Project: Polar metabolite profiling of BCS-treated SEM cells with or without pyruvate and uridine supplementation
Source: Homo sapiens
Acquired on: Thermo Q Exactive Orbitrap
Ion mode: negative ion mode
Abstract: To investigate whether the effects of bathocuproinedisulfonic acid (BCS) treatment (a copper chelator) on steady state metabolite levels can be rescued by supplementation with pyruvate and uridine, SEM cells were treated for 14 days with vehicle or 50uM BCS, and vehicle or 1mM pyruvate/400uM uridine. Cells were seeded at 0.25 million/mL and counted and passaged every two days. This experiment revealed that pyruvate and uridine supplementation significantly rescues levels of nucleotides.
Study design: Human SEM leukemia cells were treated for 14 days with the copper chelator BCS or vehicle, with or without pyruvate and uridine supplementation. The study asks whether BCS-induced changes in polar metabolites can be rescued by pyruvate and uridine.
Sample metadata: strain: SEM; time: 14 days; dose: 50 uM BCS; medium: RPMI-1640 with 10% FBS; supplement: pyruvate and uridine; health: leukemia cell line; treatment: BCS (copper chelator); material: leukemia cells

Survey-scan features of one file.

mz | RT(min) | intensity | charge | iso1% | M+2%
392.938 | 18.06 | 7.4e4 | - | - | -
560.819 | 18.07 | 3.7e5 | - | - | -
548.828 | 18.07 | 3.0e5 | - | - | -
228.955 | 18.07 | 1.6e5 | - | - | -
228.913 | 18.07 | 1.3e5 | - | - | -
80.012 | 18.08 | 1.3e6 | - | - | -
441.864 | 18.08 | 1.2e6 | - | - | -
368.884 | 18.08 | 9.0e5 | - | - | -
789.408 | 18.08 | 8.3e5 | - | - | -
613.301 | 18.08 | 7.9e5 | - | - | -
754.087 | 18.08 | 7.8e5 | - | - | -
838.062 | 18.08 | 7.6e5 | - | - | -
767.418 | 18.08 | 7.3e5 | - | - | -
970.688 | 18.08 | 7.2e5 | - | - | -
719.265 | 18.08 | 6.9e5 | - | - | -
732.094 | 18.08 | 5.6e5 | - | - | -
983.678 | 18.08 | 5.2e5 | - | - | -
508.837 | 18.08 | 4.7e5 | - | - | -
228.943 | 18.08 | 4.6e5 | - | - | -
845.229 | 18.08 | 4.5e5 | 2 | 67 | -
162.967 | 18.08 | 4.4e5 | - | - | -
633.797 | 18.08 | 4.4e5 | - | - | -
162.952 | 18.08 | 3.8e5 | - | - | -
388.887 | 18.08 | 3.0e5 | - | - | -
269.928 | 18.08 | 3.0e5 | - | - | -
79.865 | 18.08 | 2.9e5 | - | - | -
944.026 | 18.08 | 2.8e5 | - | - | -
176.976 | 18.08 | 2.7e5 | - | - | -
580.313 | 18.08 | 2.7e5 | 2 | 63 | -
620.814 | 18.08 | 2.6e5 | - | - | -
931.194 | 18.08 | 2.4e5 | - | - | -
567.831 | 18.08 | 2.2e5 | - | - | -
242.947 | 18.08 | 1.9e5 | - | - | -
628.830 | 18.08 | 1.7e5 | - | - | -
246.942 | 18.08 | 1.6e5 | - | - | -
527.330 | 18.08 | 1.5e5 | - | - | -
284.958 | 18.08 | 1.3e5 | - | - | -
102.990 | 18.08 | 1.3e5 | - | - | -
561.319 | 18.08 | 1.2e5 | - | - | -
363.887 | 18.08 | 1.1e5 | - | - | -
412.886 | 18.08 | 1.0e5 | - | - | -
228.835 | 18.08 | 9.0e4 | - | - | -
458.909 | 18.08 | 8.6e4 | - | - | -
418.903 | 18.08 | 8.2e4 | - | - | -
666.282 | 18.10 | 6.4e5 | 2 | 77 | -
614.804 | 18.10 | 4.5e5 | - | - | -
392.855 | 18.10 | 2.0e5 | - | - | -
646.791 | 18.10 | 1.6e5 | - | - | -
440.923 | 18.10 | 1.3e5 | - | - | -
440.797 | 18.10 | 1.1e5 | - | - | -
498.819 | 18.10 | 9.9e4 | - | - | -
96.988 | 18.10 | 1.3e6 | - | - | -
144.975 | 18.10 | 1.1e6 | - | - | -
190.955 | 18.10 | 1.1e6 | - | - | -
296.920 | 18.10 | 1.1e6 | - | - | -
860.052 | 18.10 | 7.0e5 | - | - | -
164.964 | 18.10 | 6.9e5 | - | - | -
772.250 | 18.10 | 6.6e5 | 2 | 73 | -
873.383 | 18.10 | 6.5e5 | - | - | -
91.639 | 18.10 | 5.1e5 | - | - | -
683.443 | 18.10 | 4.5e5 | - | - | -
726.779 | 18.10 | 4.1e5 | - | - | -
898.211 | 18.10 | 3.6e5 | - | - | -
779.763 | 18.10 | 3.4e5 | - | - | -
203.986 | 18.10 | 3.1e5 | - | - | -
654.792 | 18.10 | 2.5e5 | - | - | -
838.396 | 18.10 | 2.4e5 | - | - | -
574.821 | 18.10 | 2.3e5 | - | - | -
454.351 | 18.10 | 2.2e5 | 2 | 53 | -
692.785 | 18.10 | 2.2e5 | - | - | -
719.098 | 18.10 | 2.1e5 | - | - | -
103.413 | 18.10 | 2.1e5 | - | - | -
895.707 | 18.10 | 1.9e5 | - | - | -
91.638 | 18.10 | 1.9e5 | - | - | -
237.932 | 18.10 | 1.8e5 | - | - | -
82.973 | 18.10 | 1.8e5 | - | - | -
683.777 | 18.10 | 1.8e5 | 3 | 62 | -
648.120 | 18.10 | 1.3e5 | - | - | -
100.219 | 18.10 | 1.1e5 | - | - | -
72.535 | 18.10 | 9.7e4 | - | - | -
359.891 | 18.10 | 8.5e4 | - | - | -
335.398 | 18.10 | 7.9e4 | - | - | -
338.930 | 18.10 | 6.6e4 | - | - | -
633.297 | 18.12 | 5.2e5 | 1 | 13 | -
272.921 | 18.13 | 1.1e6 | - | - | -
164.978 | 18.13 | 1.1e6 | - | - | -
82.975 | 18.13 | 1.0e6 | - | - | -
362.891 | 18.13 | 9.7e5 | - | - | -
522.863 | 18.13 | 9.3e5 | 1 | 11 | -
950.693 | 18.13 | 8.7e5 | - | - | -
402.884 | 18.13 | 8.5e5 | - | - | -
484.850 | 18.13 | 6.7e5 | - | - | -
480.852 | 18.13 | 6.1e5 | - | - | -
468.855 | 18.13 | 6.0e5 | - | - | -
588.836 | 18.13 | 5.9e5 | - | - | -
269.958 | 18.13 | 5.7e5 | - | - | -
673.799 | 18.13 | 4.6e5 | - | - | -
653.798 | 18.13 | 4.2e5 | - | - | -
686.781 | 18.13 | 4.0e5 | - | - | -
99.006 | 18.13 | 3.9e5 | - | - | -
